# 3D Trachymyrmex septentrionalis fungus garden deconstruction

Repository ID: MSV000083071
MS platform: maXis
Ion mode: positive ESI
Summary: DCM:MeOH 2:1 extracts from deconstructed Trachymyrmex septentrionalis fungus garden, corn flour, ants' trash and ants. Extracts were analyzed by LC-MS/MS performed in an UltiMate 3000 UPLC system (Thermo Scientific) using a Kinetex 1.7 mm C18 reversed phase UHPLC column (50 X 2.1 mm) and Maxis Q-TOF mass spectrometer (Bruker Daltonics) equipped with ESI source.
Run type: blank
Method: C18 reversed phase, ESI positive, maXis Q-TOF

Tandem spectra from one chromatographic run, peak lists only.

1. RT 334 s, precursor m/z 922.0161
strong (>30%): 922.0039
medium (5-30%): 301.1339 622.0245 789.9971 325.1725 426.9415 340.9413 287.1457 303.1605 726.9510 154.9245 195.1268 217.0771 645.0086
weak (<5%): 337.2863 339.1361 429.0699

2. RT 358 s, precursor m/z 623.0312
strong (>30%): 540.0063 623.0319 477.9899 558.0172
medium (5-30%): 393.9712 475.9945 455.9873 413.9776 415.9739 331.9539 541.0094 351.9590 289.9445 457.9854 395.9648 287.9456 478.9901 559.0212
weak (<5%): 353.9574 269.9372 373.9664 291.9389

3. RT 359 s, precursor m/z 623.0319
strong (>30%): 540.0055 623.0321 477.9897 558.0170
medium (5-30%): 393.9703 475.9944 455.9872 415.9719 413.9755 331.9540 541.0121 351.9612 289.9430 457.9863 287.9463 353.9552 478.9853 373.9630
weak (<5%): 395.9679 559.0231 329.9589 311.9472

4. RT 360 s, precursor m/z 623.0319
strong (>30%): 540.0059 623.0316 477.9885 558.0165
medium (5-30%): 475.9923 393.9701 455.9865 413.9756 541.0090 415.9703 331.9524 351.9589 457.9821 289.9435 478.9865 269.9361
weak (<5%): 287.9442 373.9639 329.9586 353.9542 395.9629 333.9482

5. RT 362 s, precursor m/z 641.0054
strong (>30%): 602.0368 601.9637
medium (5-30%): 622.0377 263.0273 560.0509 203.1051 310.9197 582.0040 378.0225 543.9438 603.0015 140.0702 541.0027

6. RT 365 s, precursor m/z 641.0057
strong (>30%): 602.0131 582.0132 603.0212
medium (5-30%): 113.0065 346.2014 402.8731 518.0066 637.9786 480.8050 277.0587 422.9953

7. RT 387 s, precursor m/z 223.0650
strong (>30%): 207.0356 208.0365 135.0511 155.9814 200.9076 185.0059

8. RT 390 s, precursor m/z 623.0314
strong (>30%): 540.0043 623.0298 477.9869 558.0161
medium (5-30%): 393.9695 475.9928 455.9872 415.9713 413.9740 541.0078 331.9529 351.9579 457.9810 289.9422 353.9535 290.9251 373.9629 287.9485
weak (<5%): 311.9456 395.9672 329.9570 478.9860

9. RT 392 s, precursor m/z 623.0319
strong (>30%): 540.0048 623.0311 477.9888 558.0160
medium (5-30%): 393.9698 475.9952 455.9871 413.9767 331.9537 541.0081 415.9729 351.9593 289.9438 457.9826
weak (<5%): 353.9547 333.9529 274.9326 287.9486 478.9916 291.9376 395.9660 559.0239

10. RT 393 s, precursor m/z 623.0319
strong (>30%): 540.0060 623.0317 477.9902 558.0162
medium (5-30%): 393.9722 475.9945 455.9877 415.9716 413.9758 331.9543 541.0090 351.9602 457.9842 289.9448 478.9891 353.9557
weak (<5%): 329.9603 269.9400 373.9648 291.9382 395.9658 287.9480

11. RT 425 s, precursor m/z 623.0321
strong (>30%): 540.0062 623.0324 477.9885 558.0178
medium (5-30%): 475.9935 393.9706 455.9875 415.9717 413.9767 331.9518 541.0083 351.9593 289.9444 457.9815 373.9643
weak (<5%): 353.9579 290.9287 291.9368 478.9896 329.9584 559.0214 333.9508

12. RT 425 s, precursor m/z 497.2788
strong (>30%): 497.2765 441.2112
medium (5-30%): 442.2231 385.1643 459.2208 98.9198 184.1421 281.0510 281.1020 187.0320
weak (<5%): 283.1288

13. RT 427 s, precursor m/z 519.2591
strong (>30%): 519.2563
medium (5-30%): 469.9384 231.0620 353.0002 151.0780 324.2205 307.0902
weak (<5%): 308.1395

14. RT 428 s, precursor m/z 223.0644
strong (>30%): 155.9788 191.0045 151.0224 207.0340 209.0076 137.1008 161.0891 175.9785 134.9606 191.1038 208.0367 125.0764 184.1124 164.0434
medium (5-30%): 149.0314

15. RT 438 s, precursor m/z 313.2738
strong (>30%): 283.0288 299.0594 225.0413 267.0006 284.0294 300.0631
medium (5-30%): 285.0254 267.9977 281.0539 227.0257 301.0647 268.9893 248.9799 265.0129 227.0499 226.0395 296.2923 213.1167 228.9957 266.0290
weak (<5%): 203.1244 145.1166

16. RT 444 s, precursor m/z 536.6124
strong (>30%): 536.6098
medium (5-30%): 125.0999 282.2859 120.0821 149.1313 316.0298 497.2662 140.0761 210.0234

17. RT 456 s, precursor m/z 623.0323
strong (>30%): 540.0049 623.0323 477.9885 558.0166
medium (5-30%): 393.9715 475.9952 455.9878 415.9718 331.9543 413.9776 541.0079 351.9597 353.9531 457.9855 373.9620 478.9864 395.9679 290.9284 289.9469
weak (<5%): 309.9506 287.9468 125.9922

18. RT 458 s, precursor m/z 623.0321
strong (>30%): 540.0052 623.0308 477.9894 558.0148
medium (5-30%): 475.9933 393.9709 455.9874 413.9753 415.9741 331.9547 541.0090 351.9585 289.9435 457.9824 395.9655
weak (<5%): 620.7056 291.9402 559.0182 329.9593 478.9921 333.9485 353.9567

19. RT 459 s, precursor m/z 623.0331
strong (>30%): 540.0072 623.0333 477.9897 558.0161
medium (5-30%): 475.9923 393.9700 455.9877 415.9741 413.9772 541.0095 331.9544 351.9608 457.9829 289.9435 353.9563 287.9481
weak (<5%): 478.9859 395.9676 247.9319 269.9390 333.9502 329.9595

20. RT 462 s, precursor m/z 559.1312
strong (>30%): 559.1322
medium (5-30%): 225.0549 227.0434 301.0611
weak (<5%): 357.0718 223.0634 302.0587 226.0446 299.0605 287.0039 224.0684 355.0690 356.0708 300.0595 358.0742 301.2046 286.0132 285.0064 228.0362 304.0199 359.0663 361.0189

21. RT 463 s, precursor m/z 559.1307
strong (>30%): 559.1318
medium (5-30%): 227.0360 225.0497 357.0723
weak (<5%): 223.0634 301.0576 226.0486 224.0672 287.0052 299.0626 283.0473 300.0630 305.0173 285.0044 361.0298 302.0568 355.0737 375.0807 377.0693 167.0541 207.0258 303.0108

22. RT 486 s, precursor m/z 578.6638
strong (>30%): 578.6633
medium (5-30%): 310.3434 576.6492 135.1187 296.2999 576.5950 437.1970 504.3002 192.1744 268.2972 178.1242 324.8078

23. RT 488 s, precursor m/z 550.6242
strong (>30%): 550.6303
medium (5-30%): 268.3073 353.2644 217.0260 95.0901 296.3369 327.3779 262.1120 533.5956 272.9727 174.0164 284.3291

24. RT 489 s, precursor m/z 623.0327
strong (>30%): 540.0057 623.0327 477.9888
medium (5-30%): 558.0182 393.9691 475.9934 455.9887 413.9773 415.9735 331.9561 541.0093 620.7079 351.9593 289.9431 457.9856 353.9597
weak (<5%): 287.9493 559.0170 204.9753 291.9395 478.9868 290.9281

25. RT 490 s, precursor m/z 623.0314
strong (>30%): 540.0071 623.0316 477.9902 558.0165
medium (5-30%): 393.9707 475.9939 455.9880 413.9788 415.9727 331.9543 620.7098 541.0089 351.9587 289.9440 373.9653 457.9831 353.9610 291.9393 125.9919
weak (<5%): 395.9715 329.9568 287.9467

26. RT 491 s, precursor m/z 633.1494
strong (>30%): 633.1467
medium (5-30%): 225.0615 356.0703 223.0642 355.0670 358.0683 301.0606
weak (<5%): 226.0502 357.0643 285.0084 283.0360 631.4764 206.8977 148.0372 227.0336 361.0185 299.0714 355.1452 300.0756 300.0285 456.3340 184.0452

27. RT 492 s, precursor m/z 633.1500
strong (>30%): 633.1512
medium (5-30%): 357.0697 301.0610 225.0469 223.0641
weak (<5%): 356.0701 358.0716 299.0614 300.0627 302.0591 361.0273 355.0694 285.0087 287.0053 224.0640 286.0098 373.0955 360.0296 227.0379 303.0222 226.0488 359.0339

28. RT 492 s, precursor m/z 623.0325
strong (>30%): 623.0308 540.0047 477.9881 558.0138
medium (5-30%): 475.9910 393.9690 455.9853 413.9759 620.7050 331.9532 415.9724 541.0087 351.9602 289.9436 457.9814 353.9574
weak (<5%): 559.0184 373.9630 395.9647 290.9276 478.9873 333.9500

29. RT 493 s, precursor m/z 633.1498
strong (>30%): 633.1510
medium (5-30%): 357.0664 225.0558 223.0632 355.0674 356.0680 301.0592 300.0626 299.0582 227.0419 224.0638 361.0242 285.0102 287.0059 167.0566 359.0278
weak (<5%): 226.0493 286.0082 303.0211 358.0660 360.0260 374.0836

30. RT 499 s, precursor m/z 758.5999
strong (>30%): 184.0740
medium (5-30%): 619.5887 339.2858 577.5210 618.5853 576.4991 185.0610 205.1977 615.5565 365.1864 137.1299 320.2743
weak (<5%): 333.3139 291.0889 109.1101 247.2500 199.1427 575.4946 308.2767 263.2419 358.7851 437.1989

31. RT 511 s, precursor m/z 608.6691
strong (>30%): 608.6660 606.6807 352.3935 296.3289
medium (5-30%): 267.2677 356.3882 297.3397 109.1040 327.3488 340.3925 591.6707 353.4171 341.3977 353.3931 202.1041 300.3286 323.1750 354.3940 125.0606 267.1107 271.0533 307.0373

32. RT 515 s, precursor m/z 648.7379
strong (>30%): 648.7352
medium (5-30%): 646.7288 340.4027 184.8893 531.1968 299.0641 396.9827 243.1045 213.0201 513.2618
weak (<5%): 139.0671 284.7757

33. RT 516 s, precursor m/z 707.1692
strong (>30%): 707.1697
medium (5-30%): 357.0698 355.0703 223.0639 299.0633 301.0634
weak (<5%): 356.0713 361.0271 225.0473 359.0279 300.0642 285.0097 360.0281 431.0886 373.0966 371.1009 358.0688 226.0443 167.0560 286.0111 224.0668 287.0076

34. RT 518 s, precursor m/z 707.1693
strong (>30%): 707.1689
medium (5-30%): 357.0667 355.0703 223.0634 299.0634 361.0259
weak (<5%): 301.0599 359.0272 356.0705 300.0652 225.0464 360.0299 358.0663 285.0097 167.0567 287.0075 303.0209 224.0676 373.0995 286.0071 227.0415 374.0827

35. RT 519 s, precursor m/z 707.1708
strong (>30%): 707.1708
medium (5-30%): 299.0631 361.0251 356.0716 355.0675 357.0588 223.0626 285.0096 167.0529 358.0686
weak (<5%): 359.0680 300.0548 302.0645 225.0422 359.0218 430.0924 360.0371 226.0537 287.0149 301.0600 375.0709 224.0638

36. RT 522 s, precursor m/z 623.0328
strong (>30%): 540.0059 623.0323 477.9890 558.0159
medium (5-30%): 393.9699 620.7068 475.9940 455.9872 413.9761 415.9724 541.0096 331.9529 457.9827 373.9642 289.9429 351.9612 269.9373 291.9391 287.9480 329.9555
weak (<5%): 290.9286 353.9522

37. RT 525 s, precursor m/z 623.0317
strong (>30%): 540.0057 623.0323 477.9883 558.0174
medium (5-30%): 620.7057 475.9957 393.9696 455.9863 413.9767 415.9735 331.9541 541.0087 351.9604 289.9424 457.9814 353.9554 269.9371 478.9893 287.9458
weak (<5%): 291.9373 333.9499 395.9662

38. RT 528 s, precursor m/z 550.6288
strong (>30%): 550.6251
medium (5-30%): 356.3885 299.3087 272.2986 282.2830 296.2495 284.3295 392.0428 494.0046 167.1136 117.0905 297.3076 394.1012
weak (<5%): 174.1471 294.2331 381.2868 313.2711 200.8526 381.1859 191.0938 307.1569 199.1032

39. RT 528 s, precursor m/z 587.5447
strong (>30%): 558.0059 475.9898 559.0127 164.0861 428.0114 101.0648 252.9649 284.2814 225.1834 279.1173 279.2668 302.0753 586.0446
medium (5-30%): 132.9780 545.4269 204.9170 278.0626 283.2588

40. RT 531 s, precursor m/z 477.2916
strong (>30%): 253.0429 309.1025
medium (5-30%): 365.1642 147.1205 327.1125 271.0523 254.0497 310.1146
weak (<5%): 366.1716 272.0565 195.0215 307.0984 383.1709 475.4027 117.0706 294.0743 311.1112 133.0912 421.1960 161.1165 384.1684 251.0490

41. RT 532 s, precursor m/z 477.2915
strong (>30%): 253.0440 309.1026 365.1626
medium (5-30%): 147.1187 254.0442 310.1080 251.0492 179.0829 221.1127 349.1789 279.0959 271.0385 366.1701 474.3093

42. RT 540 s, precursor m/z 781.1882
strong (>30%): 781.1871
medium (5-30%): 357.0677 355.0695 299.0626 356.0710 359.0297 300.0639 223.0643 361.0275 360.0292
weak (<5%): 301.0610 285.0097 358.0695 371.1021 225.0477 373.0943 372.1018 431.0850 167.0572 224.0644 287.0088 374.0893

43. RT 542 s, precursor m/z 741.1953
strong (>30%): 299.0600 167.0566 359.0274 239.0940
medium (5-30%): 300.0647 225.0430 415.0403 281.0503 344.9798 168.0550 360.0263 301.0640 429.0857 286.0134 341.0133 149.0449 355.0681 221.0883 361.0319 285.0065 356.0651 345.9679

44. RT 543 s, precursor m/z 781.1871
strong (>30%): 781.1887
medium (5-30%): 355.0644 357.0693 356.0678 358.0690 167.0564 224.0623 360.0231 361.0214 184.0746 286.0163 225.0510 285.0062 223.0658 299.0553 359.0312 373.0747 303.0166 371.0946 287.0081 240.0928
weak (<5%): 207.9964

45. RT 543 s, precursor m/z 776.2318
strong (>30%): 355.0691 299.0613 359.0268 285.0101 223.0644 373.0826 429.0909 356.0743 300.0618 225.0428
medium (5-30%): 360.0262 357.0732 431.0840 371.0999 167.0570 372.0974 301.0657 361.0320 430.0876 303.0210 184.0768 286.0147

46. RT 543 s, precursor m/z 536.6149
strong (>30%): 536.6099 282.2784
medium (5-30%): 283.2826 300.3242 309.1137 299.3070 253.0437
weak (<5%): 281.3020 256.2671 381.7971 426.7986 371.1678 284.3347 301.3373 365.8057 453.7842 282.2115 184.8856 258.2881 139.0762 119.0879 347.0809

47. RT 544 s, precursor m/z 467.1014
strong (>30%): 467.1024
weak (<5%): 226.0412 176.1188 284.8127 311.1799 353.2261 190.9025 180.1128 165.0494 227.0411 207.0282

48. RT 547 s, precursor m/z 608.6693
strong (>30%): 608.6673 352.3922 606.6792
medium (5-30%): 296.3324 323.3266 297.3377 590.6850 282.2911 283.2711 310.3163 327.3369 267.2608 309.3290 298.3463 328.3545 312.3678
weak (<5%): 300.3295 284.2697 443.1006 353.3940 591.0847 106.0861

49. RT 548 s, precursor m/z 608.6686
strong (>30%): 608.6776 606.6768 352.3947 296.3299 310.3094
medium (5-30%): 282.2792 267.2692 297.3303 590.6503 356.3891 300.3176 295.3117 324.3349 328.3583 393.3055 269.2827 281.2834 321.2044 353.3948 323.3243 457.2177 157.0685

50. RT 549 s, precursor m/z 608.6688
strong (>30%): 608.6663 606.6841 296.3298 352.3926
medium (5-30%): 297.3358 590.6573 267.2729 353.3979 323.3355 282.2822 300.3217 356.3898 282.3125 299.3069 340.3878 284.3241 324.3307 591.6678
weak (<5%): 325.3600 326.3757 268.2650 310.3180

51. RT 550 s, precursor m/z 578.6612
strong (>30%): 578.6617 300.3280
medium (5-30%): 576.6450 282.2773 324.3514 123.0768 124.0939 270.3210 562.6069 268.3012 575.4183 296.3389 283.3161 284.3426 313.3737 328.3535
weak (<5%): 576.4476 326.3939 327.3548 272.9730 281.0620 147.1139

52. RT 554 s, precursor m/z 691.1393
strong (>30%): 691.1375
medium (5-30%): 299.0607 223.0631 357.0667 300.0639 225.0600 301.0598 355.0710 356.0738 224.0643
weak (<5%): 361.0222 285.0082 302.0678 226.0403 298.0844 358.0690 287.0014 167.0593 359.0249 227.0483 429.0739 430.0879

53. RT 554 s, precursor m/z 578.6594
strong (>30%): 578.6541 300.3289
medium (5-30%): 576.6383 296.3303 270.3131 326.3734 324.3633 301.3309 575.3972 268.2917 282.3251 137.1353 353.2634 284.3319
weak (<5%): 98.1049 446.0135 282.2706 519.2855 405.0021 353.3812 226.9500 383.1375

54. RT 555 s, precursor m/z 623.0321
strong (>30%): 623.0294 540.0059 620.7042 477.9883 558.0156
medium (5-30%): 475.9939 393.9706 455.9896 413.9771 415.9732 331.9528 541.0105 351.9607 289.9424 290.9270 457.9801 559.0170
weak (<5%): 292.9252 353.9559 329.9610 478.9793 333.9511

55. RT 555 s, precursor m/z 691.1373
strong (>30%): 691.1342
medium (5-30%): 224.0634 223.0654 357.0695 301.0584 299.0648 355.0612 225.0616 356.0698 225.0419 300.0680 373.0903 689.4995 227.0517 190.9034 358.0721
weak (<5%): 361.0327 302.0590 285.0158 537.3110 343.0324 517.3701

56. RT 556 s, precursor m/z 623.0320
strong (>30%): 540.0065 623.0316 620.7075 477.9902 558.0165
medium (5-30%): 393.9713 475.9948 455.9872 415.9719 413.9774 351.9600 331.9545 541.0085 457.9828 289.9427 333.9494 269.9341 373.9675 395.9704 287.9466 478.9938
weak (<5%): 416.9591

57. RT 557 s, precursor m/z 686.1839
strong (>30%): 355.0705 299.0641 223.0641 225.0433
medium (5-30%): 224.0632 356.0722 300.0646 281.0533 429.0844 357.0706 359.0267 285.0076 226.0428 167.0547 173.1199 184.0938 268.0062 374.0823 302.0592 239.1079 297.0832 286.9947

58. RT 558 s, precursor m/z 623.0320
strong (>30%): 540.0056 623.0311 620.7064 477.9882 558.0173
medium (5-30%): 475.9932 393.9706 455.9875 413.9771 331.9540 415.9730 541.0088 289.9436 457.9841 351.9623 287.9477 299.0605 395.9640
weak (<5%): 291.9402 559.0181 329.9565 373.9651

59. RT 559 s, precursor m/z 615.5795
strong (>30%): 615.5815
medium (5-30%): 411.1792 123.0450 159.0057 338.3843 206.0983 225.0560 177.1245 284.2650 210.0149 181.0945 138.9760 99.0827 613.4368 249.1492

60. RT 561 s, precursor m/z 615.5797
strong (>30%): 615.5762
weak (<5%): 451.2905 411.0132 127.0577 153.0918 486.1373 284.8032 288.1280

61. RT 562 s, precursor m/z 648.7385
strong (>30%): 648.7327
medium (5-30%): 646.7269
weak (<5%): 340.3910 243.1803 264.2732 592.6721 403.2469 592.6039 329.3570 615.4289 133.9803

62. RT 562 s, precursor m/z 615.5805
strong (>30%): 615.5809
weak (<5%): 245.0058 101.0736 284.8182 165.0547 329.2122 140.9758 351.9584 206.8989 143.0684 179.0714 376.3600

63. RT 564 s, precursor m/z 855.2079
strong (>30%): 855.2065
medium (5-30%): 355.0700 357.0680 356.0703 299.0624 359.0283 373.0935 360.0304 301.0590 223.0638 361.0250 300.0632 371.1012 372.1044
weak (<5%): 285.0088 358.0684 167.0552 430.0901 429.0884 431.0879 225.0500 286.0112
